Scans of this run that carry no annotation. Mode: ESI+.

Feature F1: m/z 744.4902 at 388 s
736.476(0.12)|677.291(0.12)|649.441(0.12)|545.280(0.12)|499.318(0.12)
493.361(0.13)|335.182(0.13)|261.217(0.12)|250.175(0.15)|245.151(0.12)
228.204(0.22)|227.235(0.20)|227.200(1.00)|226.146(0.13)|207.091(0.12)
178.116(0.12)|165.092(0.13)|133.085(0.13)

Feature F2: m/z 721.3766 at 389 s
721.375(1.00)|718.934(0.12)|651.310(0.13)|621.446(0.20)|601.430(0.33)
601.130(0.11)|595.975(0.12)|399.184(0.12)|369.209(0.15)|365.970(0.12)
360.710(0.12)|351.255(0.11)|337.283(0.12)|313.178(0.12)|184.079(0.12)
133.088(0.13)|96.059(0.12)|89.064(0.13)

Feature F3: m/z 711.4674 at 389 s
709.441(0.23)|709.365(0.42)|619.433(0.22)|615.482(0.72)|615.383(0.23)
614.485(1.00)|597.465(0.20)|415.254(0.26)|393.181(0.20)|314.861(0.21)
309.274(0.20)|183.219(0.24)|177.122(0.20)|156.044(0.27)|133.086(0.21)
124.081(0.21)|113.130(0.29)|103.076(0.22)

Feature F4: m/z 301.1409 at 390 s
299.343(1.00)|294.857(0.72)|284.266(0.61)|283.268(0.76)|283.175(0.66)
267.053(0.65)|263.885(0.53)|257.147(0.59)|250.238(0.24)|239.153(0.57)
219.207(0.80)|198.158(0.66)|156.044(0.74)|135.076(0.70)|109.062(0.76)
95.085(0.76)

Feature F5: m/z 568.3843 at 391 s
568.378(0.05)|559.862(0.07)|553.393(0.16)|497.415(0.04)|496.793(0.04)
487.362(0.07)|360.280(0.04)|358.972(0.04)|352.750(0.04)|228.201(0.06)
227.200(1.00)|188.108(0.05)|177.110(0.06)|146.094(0.04)|133.084(0.09)
113.078(0.05)|110.046(0.04)|89.057(0.05)

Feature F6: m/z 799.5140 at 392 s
797.442(0.16)|796.407(0.16)|731.455(0.17)|707.494(0.16)|703.526(0.26)
702.534(1.00)|701.899(0.19)|686.509(0.23)|685.552(0.17)|685.504(0.25)
302.190(0.16)|271.269(0.17)|267.091(0.19)|262.115(0.18)|238.931(0.18)
217.123(0.21)|133.090(0.24)|117.089(0.23)

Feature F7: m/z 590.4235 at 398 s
590.418(1.00)|588.283(0.48)|582.362(0.45)|576.429(0.46)|573.405(0.80)
327.875(0.49)|292.231(0.49)|285.111(0.42)|209.139(0.44)|209.116(0.43)
177.111(0.43)|166.100(0.49)|142.089(0.42)|133.089(0.86)|121.059(0.51)
89.060(0.43)|87.047(0.54)|85.101(0.42)

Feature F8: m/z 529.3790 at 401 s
529.376(1.00)|523.439(0.43)|521.874(0.53)|521.367(0.50)|507.991(0.43)
469.861(0.43)|437.783(0.48)|428.258(0.70)|357.771(0.46)|261.825(0.54)
257.281(0.50)|210.117(0.52)|177.113(0.59)|146.098(0.49)|133.089(0.98)
127.073(0.47)|124.076(0.42)|89.056(0.72)

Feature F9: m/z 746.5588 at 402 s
746.557(1.00)|518.806(0.16)|438.419(0.16)|372.816(0.15)|341.965(0.18)
315.295(0.14)|291.111(0.18)|285.850(0.20)|255.231(0.16)|250.172(0.17)
245.135(0.14)|209.119(0.17)|189.110(0.15)|177.113(0.47)|168.107(0.15)
133.093(0.18)|117.087(0.25)|89.061(0.16)

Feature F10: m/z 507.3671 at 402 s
507.368(1.00)|499.848(0.27)|499.350(0.25)|498.855(0.42)|445.981(0.26)
417.224(0.26)|414.750(0.25)|333.196(0.34)|331.217(0.25)|313.744(0.27)
294.212(0.29)|243.155(0.25)|232.140(0.30)|183.098(0.25)|167.021(0.26)
149.098(0.27)|133.086(0.48)|102.074(0.25)

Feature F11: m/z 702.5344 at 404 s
702.536(1.00)|685.510(0.24)|572.370(0.18)|495.293(0.19)|483.293(0.22)
451.401(0.20)|312.861(0.20)|309.299(0.21)|289.201(0.19)|281.249(0.32)
281.164(0.19)|177.114(0.25)|166.090(0.21)|158.986(0.20)|155.097(0.19)
133.083(0.29)|89.062(0.21)|80.053(0.23)

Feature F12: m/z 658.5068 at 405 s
658.516(1.00)|574.341(0.23)|552.392(0.22)|509.297(0.24)|454.337(0.31)
451.308(0.27)|449.781(0.24)|371.217(0.22)|361.730(0.27)|346.210(0.22)
324.182(0.24)|265.161(0.25)|233.151(0.24)|216.918(0.22)|177.114(0.22)
133.085(0.22)|125.098(0.32)|111.121(0.23)

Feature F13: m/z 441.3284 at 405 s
439.268(1.00)|431.669(0.32)|382.890(0.38)|351.202(0.34)|302.194(0.33)
289.242(0.36)|272.709(0.34)|199.122(0.34)|177.111(0.54)|155.097(0.41)
147.093(0.34)|144.079(0.32)|140.068(0.35)|133.087(0.74)|127.153(0.33)
125.097(0.42)|95.085(0.38)|89.069(0.43)

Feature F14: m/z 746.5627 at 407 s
746.559(1.00)|743.481(0.15)|736.443(0.12)|731.546(0.13)|725.452(0.15)
675.492(0.13)|591.282(0.12)|357.042(0.19)|315.292(0.12)|302.948(0.13)
268.188(0.11)|205.127(0.12)|184.073(0.14)|183.211(0.11)|179.123(0.17)
134.094(0.14)|133.087(0.15)|89.073(0.12)

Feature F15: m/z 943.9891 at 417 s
943.996(1.00)|839.328(0.36)|724.146(0.39)|602.491(0.51)|600.414(0.37)
526.341(0.38)|497.384(0.34)|497.206(0.33)|462.885(0.36)|431.215(0.32)
387.044(0.32)|344.949(0.37)|297.173(0.40)|265.191(0.36)|221.157(0.32)
209.119(0.40)|177.114(0.38)|173.063(0.35)

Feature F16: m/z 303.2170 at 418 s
301.293(0.38)|296.820(0.21)|294.131(0.35)|251.835(0.41)|249.113(0.40)
247.097(0.22)|223.202(0.38)|207.071(0.13)|199.173(0.50)|195.181(0.60)
192.960(0.48)|185.097(0.06)|185.021(0.44)|145.085(0.35)|113.061(0.68)
111.119(1.00)|89.024(0.54)

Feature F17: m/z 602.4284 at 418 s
596.383(0.77)|594.419(0.70)|567.397(0.74)|547.413(0.68)|341.102(0.74)
304.118(0.71)|301.160(0.71)|281.141(0.69)|274.172(0.70)|209.156(0.86)
207.107(0.73)|201.040(0.75)|177.114(0.73)|151.110(0.81)|135.005(0.96)
133.094(1.00)|124.079(0.79)|95.087(0.79)

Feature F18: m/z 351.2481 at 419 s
334.307(0.51)|333.295(0.36)|332.271(0.33)|332.209(0.21)|331.308(0.27)
328.892(0.35)|295.298(0.16)|279.234(0.25)|252.103(0.18)|221.083(0.23)
158.961(0.22)|151.122(0.07)|151.096(1.00)|80.947(0.57)

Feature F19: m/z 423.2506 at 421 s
423.245(0.67)|401.798(0.23)|398.910(0.24)|367.191(0.85)|349.181(0.27)
311.127(0.42)|293.117(0.38)|263.139(0.21)|239.171(0.23)|237.049(0.67)
226.957(0.20)|199.004(0.58)|182.107(0.23)|181.994(0.22)|180.988(0.98)
162.980(0.47)|152.993(1.00)|134.989(0.24)

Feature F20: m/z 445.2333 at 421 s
443.333(1.00)|442.973(0.33)|404.944(0.40)|389.179(0.36)|381.266(0.29)
347.323(0.27)|333.101(0.30)|260.043(0.29)|259.086(0.26)|259.028(0.57)
258.002(0.26)|155.107(0.30)|151.100(0.30)|141.167(0.32)|133.081(0.33)
115.093(0.28)|114.095(0.42)|89.061(0.35)

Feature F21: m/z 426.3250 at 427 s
421.291(0.55)|418.810(0.42)|407.327(0.45)|389.320(0.50)|333.174(0.45)
329.238(0.49)|327.681(0.42)|327.211(1.00)|319.219(0.53)|318.190(0.97)
312.281(0.59)|288.922(0.42)|284.142(0.45)|215.173(0.42)|188.095(0.55)
166.095(0.69)|133.088(0.55)|107.072(0.40)

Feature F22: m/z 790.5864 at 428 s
790.589(1.00)|774.580(0.12)|773.560(0.18)|735.504(0.11)|353.157(0.12)
254.873(0.13)|227.237(0.13)|221.138(0.13)|184.081(0.13)|183.225(0.13)
177.112(0.23)|146.087(0.13)|135.102(0.12)|133.085(0.23)|131.066(0.11)
111.142(0.15)|89.061(0.14)|87.043(0.12)

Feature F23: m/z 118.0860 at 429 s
118.087(1.00)|91.062(0.17)

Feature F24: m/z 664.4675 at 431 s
664.467(1.00)|661.804(0.09)|661.524(0.15)|648.493(0.11)|648.341(0.12)
584.534(0.12)|528.313(0.11)|441.142(0.12)|367.962(0.12)|365.153(0.15)
317.210(0.18)|255.238(0.10)|234.141(0.10)|222.884(0.10)|184.073(0.12)
177.113(0.10)|121.101(0.11)|101.058(0.09)

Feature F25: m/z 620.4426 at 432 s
620.440(1.00)|600.741(0.12)|585.404(0.10)|576.378(0.12)|553.131(0.08)
546.372(0.09)|540.448(0.10)|429.310(0.08)|417.318(0.12)|288.921(0.13)
261.160(0.09)|221.024(0.11)|219.122(0.12)|213.093(0.09)|210.121(0.12)
148.962(0.10)|133.085(0.13)|119.084(0.14)

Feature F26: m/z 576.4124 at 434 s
576.411(1.00)|574.870(0.17)|573.470(0.26)|535.318(0.15)|501.596(0.17)
496.430(0.28)|480.402(0.17)|462.005(0.15)|399.368(0.15)|398.352(0.15)
397.346(0.45)|351.233(0.15)|342.208(0.16)|271.211(0.17)|161.134(0.15)
135.093(0.15)|125.033(0.16)|82.904(0.21)

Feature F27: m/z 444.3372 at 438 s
444.338(1.00)|428.795(0.29)|417.192(0.31)|403.265(0.32)|370.394(0.30)
356.006(0.40)|355.189(0.29)|326.309(0.43)|291.705(0.35)|285.783(0.29)
268.914(0.29)|257.159(0.33)|221.222(0.28)|217.161(0.29)|191.106(0.33)
184.891(0.35)|158.971(0.28)|93.070(0.32)

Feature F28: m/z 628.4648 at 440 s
628.471(1.00)|568.425(0.67)|524.901(0.69)|477.368(0.68)|422.888(0.65)
412.358(0.65)|411.366(0.61)|387.255(0.62)|341.220(0.60)|285.851(0.68)
241.161(0.69)|235.240(0.71)|218.916(0.64)|183.101(0.82)|173.158(0.80)
170.105(0.61)|169.189(0.67)|97.096(0.67)

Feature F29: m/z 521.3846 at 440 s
521.377(0.73)|515.350(0.47)|513.869(0.38)|513.371(0.42)|512.874(0.72)
507.503(0.29)|498.497(0.28)|489.990(0.29)|426.239(0.31)|414.762(0.46)
406.253(0.39)|221.142(0.44)|200.130(0.28)|164.107(0.28)|133.087(1.00)
113.059(0.27)|89.059(0.41)|87.051(0.28)

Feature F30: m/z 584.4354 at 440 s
584.440(1.00)|581.457(0.29)|577.710(0.30)|567.454(0.23)|555.461(0.24)
464.285(0.21)|434.172(0.29)|407.207(0.34)|385.247(0.22)|378.368(0.37)
333.207(0.23)|251.132(0.29)|211.096(0.26)|205.105(0.30)|173.152(0.31)
158.956(0.34)|133.085(0.22)|89.058(0.30)

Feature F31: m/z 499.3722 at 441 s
491.855(0.46)|491.359(0.85)|490.861(0.80)|437.234(0.48)|404.260(0.47)
392.750(0.68)|252.167(0.53)|251.296(0.48)|249.183(0.49)|241.251(0.51)
218.916(0.46)|188.108(0.58)|164.105(0.61)|162.122(0.52)|133.113(0.45)
133.084(1.00)|89.060(0.87)|87.045(0.53)

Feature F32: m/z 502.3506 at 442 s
493.821(0.53)|493.328(0.92)|491.390(0.51)|490.876(0.51)|490.847(0.53)
396.230(0.46)|395.226(0.47)|393.248(0.49)|385.235(0.50)|308.216(0.53)
210.109(0.51)|199.130(0.47)|188.098(0.46)|177.122(0.90)|166.092(0.47)
147.122(0.46)|133.088(1.00)|89.066(0.49)

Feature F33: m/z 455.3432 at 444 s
447.344(0.88)|446.828(1.00)|439.311(0.46)|370.161(0.45)|349.773(0.48)
349.225(0.61)|340.703(0.57)|340.206(0.81)|318.697(0.51)|308.219(0.50)
232.134(0.51)|153.086(0.51)|144.080(0.45)|133.086(0.84)|117.096(0.68)
95.085(0.47)|89.060(0.76)|89.039(0.49)

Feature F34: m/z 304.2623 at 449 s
304.264(1.00)|285.266(0.17)|266.926(0.24)|203.055(0.24)|167.106(0.35)

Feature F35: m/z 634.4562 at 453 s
634.458(1.00)|632.402(0.25)|437.263(0.25)|358.885(0.30)|331.192(0.26)
318.165(0.23)|299.016(0.31)|283.262(0.24)|281.188(0.31)|271.286(0.25)
270.276(0.74)|243.153(0.33)|229.124(0.24)|189.945(0.33)|182.948(0.22)
177.109(0.28)|133.090(0.28)|124.081(0.26)

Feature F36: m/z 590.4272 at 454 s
590.431(1.00)|588.404(0.06)|587.802(0.07)|576.959(0.05)|570.460(0.06)
473.082(0.06)|393.221(0.06)|366.224(0.06)|349.208(0.05)|317.169(0.06)
267.088(0.06)|265.139(0.06)|221.143(0.07)|177.116(0.06)|166.082(0.07)
165.059(0.05)|91.062(0.06)|89.060(0.06)

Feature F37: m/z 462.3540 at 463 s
462.358(0.60)|456.317(0.64)|454.342(0.38)|453.841(1.00)|359.249(0.40)
348.730(0.40)|341.194(0.41)|340.209(0.45)|335.267(0.36)|273.695(0.47)
252.166(0.39)|221.140(0.40)|166.090(0.36)|133.084(0.38)|125.131(0.40)
102.065(0.39)|88.046(0.48)|85.105(0.43)

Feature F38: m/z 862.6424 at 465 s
862.643(1.00)|846.625(0.09)|805.968(0.08)|703.464(0.08)|544.375(0.09)
512.563(0.11)|434.292(0.10)|357.869(0.08)|337.097(0.12)|313.215(0.08)
299.305(0.09)|222.149(0.08)|221.141(0.09)|134.090(0.08)|133.087(0.33)
117.089(0.09)|89.058(0.14)|86.927(0.08)

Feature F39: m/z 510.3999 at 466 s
510.395(1.00)|495.435(0.58)|494.413(0.58)|493.404(0.68)|466.386(0.63)
465.369(0.58)|373.223(0.77)|360.125(0.61)|320.926(0.60)|311.221(0.58)
299.301(0.60)|283.177(0.67)|216.132(0.62)|177.117(0.61)|146.094(0.60)
133.101(0.79)|133.083(0.63)|127.077(0.96)

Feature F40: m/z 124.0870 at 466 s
124.086(1.00)|82.023(0.46)

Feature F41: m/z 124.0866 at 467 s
124.085(1.00)|97.032(0.23)

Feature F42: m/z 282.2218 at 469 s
282.222(1.00)|216.921(0.05)|212.134(0.07)|211.141(0.15)|210.127(0.07)
207.172(0.06)|202.907(0.05)|176.192(0.06)|170.087(0.05)|166.077(0.07)
135.095(0.08)|134.096(0.14)

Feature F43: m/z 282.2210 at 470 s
282.224(1.00)|260.903(0.41)|259.828(0.61)|229.043(0.05)|176.108(0.36)
168.037(0.52)|109.103(0.49)|82.944(0.38)

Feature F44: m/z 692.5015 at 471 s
692.496(1.00)|690.564(0.14)|597.194(0.19)|549.359(0.17)|542.494(0.13)
381.324(0.13)|363.168(0.17)|361.303(0.17)|337.280(0.14)|325.077(0.20)
294.861(0.15)|269.253(0.15)|148.984(0.17)|134.089(0.18)|133.090(0.17)
97.065(0.14)|90.061(0.19)|89.036(0.16)

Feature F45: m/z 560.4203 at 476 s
560.420(1.00)|558.863(0.07)|557.402(0.06)|551.383(0.07)|549.401(0.13)
541.887(0.07)|495.776(0.06)|437.770(0.08)|301.217(0.05)|297.087(0.06)
292.153(0.06)|255.228(0.08)|190.022(0.06)|187.109(0.06)|177.114(0.07)
149.057(0.06)|117.092(0.08)|101.058(0.09)

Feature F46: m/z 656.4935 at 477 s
656.491(1.00)|654.424(0.34)|654.185(0.29)|581.261(0.28)|487.972(0.36)
356.273(0.34)|339.969(0.37)|336.269(0.30)|293.191(0.29)|279.191(0.35)
226.960(0.34)|185.135(0.30)|177.114(0.33)|156.990(0.29)|133.091(0.42)
102.061(0.31)|89.060(0.30)|87.043(0.30)

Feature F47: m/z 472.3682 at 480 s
472.375(1.00)|469.354(0.73)|468.402(0.40)|463.326(0.51)|454.651(0.46)
454.329(0.45)|425.254(0.43)|414.177(0.41)|375.327(0.45)|333.196(0.43)
325.157(0.46)|306.272(0.56)|270.890(0.54)|268.855(0.52)|259.150(0.61)
253.121(0.52)|218.919(0.54)|211.154(0.51)

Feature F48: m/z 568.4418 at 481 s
568.445(1.00)|550.296(0.27)|548.526(0.21)|547.503(0.21)|523.950(0.21)
499.337(0.21)|485.392(0.34)|455.050(0.23)|449.330(0.23)|399.220(0.22)
328.207(0.19)|327.204(0.22)|284.263(0.22)|265.248(0.24)|199.133(0.19)
155.179(0.19)|117.094(0.22)|89.060(0.19)

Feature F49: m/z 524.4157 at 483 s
524.417(1.00)|522.480(0.18)|509.390(0.15)|507.342(0.18)|479.011(0.13)
393.994(0.20)|381.336(0.15)|287.102(0.13)|284.219(0.15)|283.225(0.16)
283.181(0.17)|243.150(0.16)|242.850(0.15)|142.934(0.16)|139.150(0.16)
99.118(0.14)|90.063(0.15)|89.062(0.17)

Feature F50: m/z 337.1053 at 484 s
337.106(1.00)|320.271(0.65)|307.253(0.54)|297.272(0.45)|296.936(0.30)
291.270(0.55)|280.874(0.07)|273.040(0.40)|220.023(0.52)|187.082(0.57)
180.875(0.45)|163.149(0.44)

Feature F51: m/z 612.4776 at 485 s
605.941(0.55)|575.919(0.57)|477.998(0.86)|467.224(0.56)|451.135(0.52)
446.708(0.65)|427.363(0.66)|395.388(0.58)|349.324(0.69)|327.243(0.59)
315.225(0.50)|237.134(0.79)|227.137(0.75)|208.146(1.00)|186.126(0.53)
159.079(0.53)|117.094(0.55)|97.100(0.57)

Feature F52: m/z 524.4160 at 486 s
524.418(1.00)|522.531(0.34)|522.358(0.35)|521.341(0.31)|507.421(0.50)
483.341(0.40)|479.385(0.37)|445.407(0.29)|414.986(0.29)|381.324(0.32)
315.236(0.29)|275.269(0.30)|221.134(0.47)|168.037(0.38)|133.106(0.37)
113.129(0.31)|90.978(0.33)|89.058(0.37)

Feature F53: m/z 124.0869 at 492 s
124.114(0.13)|124.086(1.00)|124.032(0.27)|123.082(0.37)

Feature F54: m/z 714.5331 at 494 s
714.537(1.00)|712.584(0.26)|695.405(0.30)|584.346(0.28)|549.462(0.30)
372.828(0.24)|358.814(0.34)|321.126(0.24)|293.211(0.31)|277.864(0.28)
256.233(0.26)|228.839(0.34)|225.122(0.27)|208.892(0.25)|189.089(0.25)
185.113(0.23)|133.085(0.30)|117.087(0.38)

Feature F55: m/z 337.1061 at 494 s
337.105(1.00)|319.294(0.15)|297.279(0.19)|263.240(0.26)|218.931(0.29)
184.886(0.12)|171.162(0.17)|170.149(0.22)|169.799(0.13)

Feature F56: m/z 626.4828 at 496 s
626.482(1.00)|609.514(0.16)|581.465(0.23)|503.311(0.13)|467.671(0.12)
464.358(0.16)|371.087(0.16)|337.221(0.18)|319.827(0.13)|315.285(0.13)
306.742(0.28)|291.736(0.16)|249.135(0.12)|211.247(0.15)|211.101(0.14)
177.114(0.15)|139.117(0.15)|133.085(0.28)

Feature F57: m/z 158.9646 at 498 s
141.051(0.09)|140.973(0.32)|127.147(0.04)|117.956(0.23)|94.957(1.00)
90.976(0.23)

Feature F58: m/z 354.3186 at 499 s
351.840(0.36)|349.311(0.40)|332.311(0.49)|331.307(0.31)|318.921(0.44)
309.705(0.41)|307.270(0.51)|285.834(0.35)|279.245(0.33)|250.264(0.32)
226.950(0.64)|216.925(1.00)|213.146(0.35)|208.918(0.60)|197.172(0.44)
184.889(0.45)|184.146(0.46)|135.972(0.35)

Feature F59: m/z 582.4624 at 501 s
582.459(1.00)|565.855(0.35)|512.689(0.31)|499.323(0.41)|469.367(0.32)
415.752(0.34)|378.825(0.30)|355.197(0.35)|283.198(0.39)|249.977(0.31)
222.905(0.35)|212.157(0.35)|178.057(0.31)|177.114(0.33)|163.912(0.41)
142.166(0.47)|117.055(0.40)|85.026(0.43)

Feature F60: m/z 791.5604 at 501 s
791.564(1.00)|788.535(0.23)|716.825(0.24)|650.530(0.21)|469.212(0.23)
420.357(0.28)|416.827(0.21)|400.221(0.20)|284.260(0.25)|270.707(0.24)
206.137(0.23)|188.111(0.29)|171.136(0.20)|168.107(0.27)|155.102(0.20)
133.087(0.52)|97.100(0.24)|88.050(0.20)

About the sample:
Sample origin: Homo sapiens
Mass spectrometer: maXis
Time: week 0.5
Method: C18 positive ESI, maXis Q-TOF
Clinical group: healthy
Material: skin swab, Face
Treatment: personal products before study
Title: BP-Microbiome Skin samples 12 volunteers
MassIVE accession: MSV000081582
